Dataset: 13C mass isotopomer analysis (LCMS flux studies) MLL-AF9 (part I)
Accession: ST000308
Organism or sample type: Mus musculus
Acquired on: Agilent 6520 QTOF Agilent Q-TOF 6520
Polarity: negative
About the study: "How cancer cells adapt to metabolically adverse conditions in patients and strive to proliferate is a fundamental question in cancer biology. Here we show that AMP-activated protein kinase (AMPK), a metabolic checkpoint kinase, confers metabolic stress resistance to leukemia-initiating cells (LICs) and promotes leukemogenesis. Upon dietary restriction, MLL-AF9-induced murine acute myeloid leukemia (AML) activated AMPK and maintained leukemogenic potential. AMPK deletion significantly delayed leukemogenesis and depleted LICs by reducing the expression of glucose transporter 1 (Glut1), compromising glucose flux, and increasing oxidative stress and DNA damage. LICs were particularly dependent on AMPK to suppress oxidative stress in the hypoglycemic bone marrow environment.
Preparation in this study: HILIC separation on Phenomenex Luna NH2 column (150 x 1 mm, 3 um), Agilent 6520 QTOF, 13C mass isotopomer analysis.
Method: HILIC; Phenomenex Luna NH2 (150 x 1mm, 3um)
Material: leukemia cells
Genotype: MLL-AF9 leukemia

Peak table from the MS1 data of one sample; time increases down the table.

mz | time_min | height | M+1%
793.179 | 28.12 | 2.7e3 | -
852.140 | 28.12 | 1.4e3 | -
543.137 | 28.14 | 4.8e3 | 41
835.118 | 28.14 | 3.9e3 | 62
697.463 | 28.15 | 1.8e3 | 52
886.542 | 28.15 | 1.4e3 | -
585.528 | 28.17 | 1.6e3 | -
779.151 | 28.19 | 1.7e3 | -
359.118 | 28.19 | 1.4e3 | -
419.254 | 28.22 | 1.7e3 | -
594.155 | 28.22 | 1.5e3 | -
823.554 | 28.24 | 2.2e3 | -
790.202 | 28.25 | 5.0e3 | -
860.462 | 28.25 | 3.0e3 | -
853.134 | 28.25 | 1.8e3 | -
808.512 | 28.25 | 1.8e3 | 58
844.493 | 28.27 | 5.3e3 | 51
712.218 | 28.27 | 2.3e3 | -
720.187 | 28.29 | 1.8e3 | -
791.194 | 28.32 | 2.8e3 | -
733.216 | 28.34 | 4.8e3 | 66
593.157 | 28.34 | 4.1e3 | -
466.134 | 28.34 | 3.8e3 | -
852.162 | 28.37 | 1.5e3 | -
543.106 | 28.37 | 1.3e3 | -
176.047 | 28.37 | 1.3e3 | -
697.465 | 28.40 | 1.9e3 | -
306.073 | 28.40 | 1.2e3 | -
641.203 | 28.44 | 2.7e3 | -
890.569 | 28.44 | 1.4e3 | -
463.142 | 28.45 | 3.8e3 | 43
583.200 | 28.45 | 1.6e3 | -
739.181 | 28.47 | 3.4e3 | 61
719.208 | 28.47 | 2.7e3 | 58
593.139 | 28.47 | 2.0e3 | -
457.245 | 28.47 | 1.3e3 | -
815.188 | 28.49 | 1.5e3 | -
249.973 | 28.49 | 1.4e3 | -
849.554 | 28.50 | 6.2e3 | 60
847.577 | 28.50 | 4.0e3 | -
662.224 | 28.50 | 3.3e3 | -
851.164 | 28.52 | 3.4e3 | 49
794.183 | 28.52 | 2.0e3 | 73
673.251 | 28.52 | 1.5e3 | -
359.114 | 28.52 | 1.2e3 | -
653.116 | 28.54 | 1.6e3 | 52
912.566 | 28.54 | 1.4e3 | -
823.565 | 28.54 | 1.3e3 | -
271.098 | 28.55 | 2.0e3 | -
667.173 | 28.55 | 1.3e3 | -
871.570 | 28.57 | 5.7e3 | 55
850.172 | 28.57 | 5.2e3 | -
265.147 | 28.57 | 2.5e3 | -
851.559 | 28.57 | 1.7e3 | -
467.128 | 28.57 | 1.6e3 | -
249.976 | 28.57 | 1.3e3 | -
801.134 | 28.57 | 1.3e3 | -
329.088 | 28.57 | 1.3e3 | -
907.139 | 28.59 | 4.7e3 | -
911.565 | 28.59 | 2.2e3 | -
653.119 | 28.59 | 1.8e3 | -
331.266 | 28.59 | 1.4e3 | -
879.559 | 28.59 | 1.4e3 | -
331.103 | 28.59 | 1.3e3 | -
160.841 | 28.60 | 1.2e3 | -
370.242 | 28.62 | 4.4e3 | -
650.138 | 28.62 | 3.4e3 | -
777.548 | 28.62 | 2.4e3 | -
890.586 | 28.62 | 1.6e3 | -
779.544 | 28.62 | 1.3e3 | -
847.596 | 28.64 | 4.0e3 | 60
909.140 | 28.64 | 4.0e3 | 67
581.074 | 28.64 | 3.8e3 | -
862.225 | 28.64 | 2.9e3 | -
863.221 | 28.64 | 2.8e3 | 64
619.152 | 28.64 | 1.3e3 | -
651.137 | 28.65 | 4.1e3 | -
208.933 | 28.65 | 1.6e3 | -
501.258 | 28.65 | 1.4e3 | -
447.222 | 28.65 | 1.4e3 | -
807.236 | 28.65 | 1.3e3 | -
649.136 | 28.67 | 6.2e3 | -
271.156 | 28.67 | 2.3e3 | -
446.235 | 28.67 | 2.0e3 | -
773.531 | 28.67 | 1.7e3 | -
613.158 | 28.67 | 1.3e3 | -
371.242 | 28.67 | 1.3e3 | -
861.222 | 28.69 | 3.8e3 | -
326.034 | 28.69 | 2.8e3 | -
330.081 | 28.69 | 1.5e3 | -
347.089 | 28.69 | 1.3e3 | -
329.282 | 28.69 | 1.2e3 | -
776.551 | 28.70 | 5.6e3 | -
908.140 | 28.72 | 3.3e3 | -
652.139 | 28.72 | 1.8e3 | -
467.136 | 28.72 | 1.6e3 | -
567.211 | 28.72 | 1.3e3 | -
595.125 | 28.72 | 1.3e3 | -
913.243 | 28.74 | 3.4e3 | -
580.079 | 28.74 | 3.0e3 | -
593.130 | 28.74 | 1.8e3 | -
844.586 | 28.74 | 1.8e3 | -
617.154 | 28.74 | 1.6e3 | 61
787.218 | 28.74 | 1.3e3 | -
931.992 | 28.75 | 1.3e3 | -
487.279 | 28.75 | 1.2e3 | -
591.400 | 28.77 | 2.4e3 | -
765.530 | 28.79 | 3.4e3 | -
915.244 | 28.79 | 1.9e3 | -
701.173 | 28.79 | 1.8e3 | -
774.530 | 28.80 | 4.4e3 | -
931.487 | 28.80 | 1.7e3 | -
872.565 | 28.82 | 1.5e3 | -
312.907 | 28.82 | 1.3e3 | -
862.564 | 28.85 | 2.3e3 | -
289.062 | 28.85 | 2.0e3 | -
667.181 | 28.85 | 1.7e3 | 44
779.550 | 28.85 | 1.4e3 | -
306.075 | 28.85 | 1.4e3 | -
719.218 | 28.87 | 5.3e3 | 56
722.200 | 28.87 | 2.2e3 | 66
912.258 | 28.87 | 1.7e3 | -
653.109 | 28.87 | 1.7e3 | -
136.891 | 28.87 | 1.5e3 | -
271.153 | 28.89 | 1.8e3 | -
847.610 | 28.90 | 3.4e3 | -
875.568 | 28.90 | 1.9e3 | -
814.553 | 28.92 | 5.7e3 | 34
345.085 | 28.92 | 3.0e3 | -
705.491 | 28.92 | 1.4e3 | -
365.263 | 28.94 | 3.3e3 | 28
289.058 | 28.94 | 2.6e3 | -
388.130 | 28.95 | 1.6e3 | -
718.532 | 28.95 | 1.3e3 | -
673.248 | 28.97 | 3.2e3 | -
831.158 | 28.97 | 1.3e3 | -
713.195 | 29.00 | 5.0e3 | -
716.514 | 29.00 | 3.1e3 | -
394.279 | 29.00 | 2.7e3 | -
289.061 | 29.00 | 2.6e3 | -
274.050 | 29.00 | 2.0e3 | -
923.190 | 29.00 | 1.8e3 | -
249.973 | 29.00 | 1.5e3 | -
248.044 | 29.00 | 1.2e3 | -
674.252 | 29.02 | 2.1e3 | -
846.611 | 29.02 | 1.4e3 | -
855.276 | 29.04 | 4.1e3 | -
726.445 | 29.04 | 1.6e3 | -
773.541 | 29.05 | 2.2e3 | -
329.090 | 29.05 | 1.5e3 | -
331.101 | 29.05 | 1.4e3 | -
1047.212 | 29.05 | 1.3e3 | -
395.274 | 29.07 | 4.4e3 | 25
523.104 | 29.07 | 3.3e3 | -
921.191 | 29.07 | 2.1e3 | -
830.439 | 29.07 | 1.9e3 | 58
330.079 | 29.07 | 1.6e3 | -
1045.211 | 29.07 | 1.4e3 | -
653.096 | 29.07 | 1.3e3 | -
829.951 | 29.07 | 1.3e3 | 84
417.320 | 29.09 | 4.8e3 | 28
725.468 | 29.09 | 3.1e3 | -
804.572 | 29.09 | 2.0e3 | 61
677.501 | 29.09 | 1.8e3 | -
256.235 | 29.09 | 1.4e3 | -
467.132 | 29.10 | 1.6e3 | -
932.491 | 29.10 | 1.4e3 | -
366.263 | 29.10 | 1.3e3 | -
587.534 | 29.12 | 2.5e3 | -
856.279 | 29.12 | 1.9e3 | 53
261.055 | 29.12 | 1.7e3 | -
257.923 | 29.12 | 1.6e3 | -
347.085 | 29.12 | 1.4e3 | -
772.537 | 29.14 | 4.5e3 | -
617.418 | 29.14 | 3.5e3 | -
714.188 | 29.14 | 2.2e3 | -
774.167 | 29.14 | 1.8e3 | -
697.478 | 29.15 | 2.4e3 | -
751.460 | 29.15 | 2.2e3 | -
698.494 | 29.19 | 1.9e3 | -
763.569 | 29.19 | 1.3e3 | -
661.517 | 29.19 | 1.2e3 | -
1028.199 | 29.20 | 4.2e3 | -
703.512 | 29.20 | 1.6e3 | -
271.153 | 29.20 | 1.5e3 | -
631.469 | 29.20 | 1.4e3 | -
691.488 | 29.20 | 1.3e3 | -
586.531 | 29.22 | 4.7e3 | -
588.538 | 29.22 | 3.1e3 | -
605.454 | 29.22 | 2.2e3 | -
981.276 | 29.22 | 1.7e3 | -
983.276 | 29.22 | 1.5e3 | -
769.194 | 29.24 | 4.6e3 | -
772.203 | 29.24 | 2.2e3 | -
922.193 | 29.24 | 1.4e3 | -
726.455 | 29.24 | 1.4e3 | -
916.587 | 29.24 | 1.4e3 | -
681.493 | 29.24 | 1.2e3 | -
680.473 | 29.25 | 2.1e3 | -
261.058 | 29.25 | 1.4e3 | -
